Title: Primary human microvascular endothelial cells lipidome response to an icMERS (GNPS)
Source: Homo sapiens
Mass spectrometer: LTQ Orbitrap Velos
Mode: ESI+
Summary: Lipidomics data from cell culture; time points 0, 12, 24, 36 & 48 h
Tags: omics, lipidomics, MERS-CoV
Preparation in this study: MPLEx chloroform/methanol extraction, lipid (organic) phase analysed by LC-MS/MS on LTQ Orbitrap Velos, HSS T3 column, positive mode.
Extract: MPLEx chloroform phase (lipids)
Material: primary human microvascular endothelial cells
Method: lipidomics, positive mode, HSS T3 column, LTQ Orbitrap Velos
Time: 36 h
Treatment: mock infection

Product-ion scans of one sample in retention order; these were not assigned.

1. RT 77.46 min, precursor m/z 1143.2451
strong (>30%): 1108.3127 1125.3027 1143.2283
medium (5-30%): 796.8946 891.7309 969.1146 1073.9425 1087.3361 1090.2911 1126.3708
weak (<5%): 387.0049 751.6844 775.0157 809.6958 874.9641 890.1017 967.9843 986.1676 1067.3270 1084.1367 1088.1438 1109.1161

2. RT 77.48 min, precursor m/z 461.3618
strong (>30%): 85.0799 99.1184 141.1859 155.1304 289.1546 303.1396 307.1800 321.3287
medium (5-30%): 149.0761 444.3160
weak (<5%): 167.1276 306.3613 357.3961 401.2517 403.1883 405.3560 415.3601 425.3075 443.4177

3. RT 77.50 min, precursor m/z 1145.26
strong (>30%): 1127.4860 1145.2473
medium (5-30%): 641.3423 893.2414 1090.1925 1109.4928 1126.7554 1128.4014 1143.2001
weak (<5%): 356.3501 695.0881 710.8311 739.9225 766.9258 767.8162 893.8834 917.1288 981.4086 1012.1885 1033.2024 1034.2721 1069.3872

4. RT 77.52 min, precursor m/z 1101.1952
strong (>30%): 97.8789 117.0421 132.0300 144.0148 201.1312 252.0536 280.0178 338.1071 370.8315 394.2954 450.4739 452.6886 538.7826 650.8550 824.1194 1079.7788

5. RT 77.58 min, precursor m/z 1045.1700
strong (>30%): 1027.3260 1028.3103
medium (5-30%): 523.7151 536.7446 638.8140 683.6437 688.8938 689.8635 707.8870 717.7681 785.5075 792.8771 838.9383 848.9909 905.2224 943.0868 957.4376 975.0825 989.1895 1010.6505 1036.8840 1043.4303

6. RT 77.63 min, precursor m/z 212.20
strong (>30%): 72.1002 152.1575 166.2034 195.1411
medium (5-30%): 109.9651 123.1067 151.0099 153.1582 170.1608 183.1958
weak (<5%): 98.1304 116.1002 122.1278 150.1418 171.0835 184.1894

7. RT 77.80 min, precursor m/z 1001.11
strong (>30%): 983.2454 984.2861
medium (5-30%): 676.9124 692.6794 730.7760 965.1440 966.2215
weak (<5%): 197.2495 243.3021 383.4230 552.6851 563.6949 632.7776 650.9092 660.8043 687.7646 762.8379 796.6955 926.9155 955.3050 956.6284 973.2369

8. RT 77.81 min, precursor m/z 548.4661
strong (>30%): 490.3353
medium (5-30%): 91.9781 122.9636 139.0433 153.8835 221.7898 221.9083 264.2688 275.0940 288.0099 310.8878 342.0758 469.7545 482.4088 522.5024

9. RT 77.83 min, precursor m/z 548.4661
strong (>30%): 490.4112 530.7083 531.5922
medium (5-30%): 153.1796 242.2729 270.2841 305.0728 322.9804 361.1312 380.3627 385.3910 418.3021 437.3375 461.1255 491.5085 502.4867 521.6917 530.0786
weak (<5%): 173.1942 213.1338 393.3344 410.7309

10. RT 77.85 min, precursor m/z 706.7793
strong (>30%): 282.3347 338.3978 576.7301
medium (5-30%): 296.3482 300.3455 339.3596 538.6756 548.7156 577.7206 578.7378 594.7515 618.8015 662.8333
weak (<5%): 184.0679 268.3202 283.2957 356.3554 384.4197 549.7582 552.8019 579.8339 595.7125

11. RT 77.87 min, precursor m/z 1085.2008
strong (>30%): 1050.1375 1067.1666 1068.1636
medium (5-30%): 817.1675 828.9994 926.2128 987.2372 1025.4519 1049.1132
weak (<5%): 718.6091 803.1295 831.5232 832.7089 875.1982 885.8098 911.1027 928.0424 993.9778 995.8361 1015.1571 1032.2286 1051.1539

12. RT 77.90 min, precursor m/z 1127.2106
strong (>30%): 105.9954 109.1012 112.8738 121.8826 174.7954 202.0175 213.8683 220.9137 246.7707 420.2407 478.8979 614.0836 1053.1471 1111.1388
